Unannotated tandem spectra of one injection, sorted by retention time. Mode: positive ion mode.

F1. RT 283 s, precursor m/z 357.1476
90.9768:22 144.1395:2 194.8278:2 220.9346:22 286.9365:2 288.9214:5 337.0435:2 357.1475:100

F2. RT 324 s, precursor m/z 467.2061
95.0583:1 134.0880:1 155.0644:2 198.9650:36 200.9302:2 242.9552:22 272.8725:1 304.2085:2 311.0905:24 355.0800:34 356.2006:2 384.9955:2 416.2361:2 467.2057:100

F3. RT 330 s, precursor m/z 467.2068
198.9649:36 242.9548:18 311.0899:20 341.2672:10 342.2701:73 355.0801:34 467.2054:100

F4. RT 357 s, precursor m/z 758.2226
91.0574:27 149.0449:25 167.0555:33 184.0738:3 221.0847:10 225.0432:20 227.0225:4 239.0950:22 281.0511:17 283.0301:4 285.0109:11 299.0277:4 299.0619:100 324.9846:4 341.0188:3 344.9772:14 355.0704:14 359.0286:45 415.0366:13 429.0891:9 503.1060:6

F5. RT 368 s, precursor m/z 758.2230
91.0575:28 149.0450:23 167.0556:31 221.0850:11 225.0432:20 227.0221:4 239.0952:26 281.0512:12 283.0311:6 285.0099:9 299.0621:100 324.9871:3 341.0187:5 342.9988:4 344.9776:16 355.0706:14 359.0289:35 415.0380:12 429.0905:12 503.1075:4

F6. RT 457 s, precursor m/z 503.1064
91.0575:20 149.0452:35 167.0558:39 221.0846:7 239.0955:13 281.0517:18 283.0305:12 299.0621:100 344.9773:24 359.0278:11 415.0369:17

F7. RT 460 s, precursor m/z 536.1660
91.0575:10 149.0450:22 167.0556:26 221.0847:4 223.0639:4 225.0431:4 239.0951:7 281.0514:17 283.0306:6 299.0620:100 344.9768:16 359.0290:8 415.0371:12 503.1080:4

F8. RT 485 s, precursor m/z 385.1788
80.9482:10 90.9768:19 93.9364:4 385.1790:100

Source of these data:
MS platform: Q Exactive
Study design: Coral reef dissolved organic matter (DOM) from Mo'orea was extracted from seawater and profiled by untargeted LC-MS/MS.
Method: Q Exactive LC-MS/MS, PPL extract
Run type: blank
Study: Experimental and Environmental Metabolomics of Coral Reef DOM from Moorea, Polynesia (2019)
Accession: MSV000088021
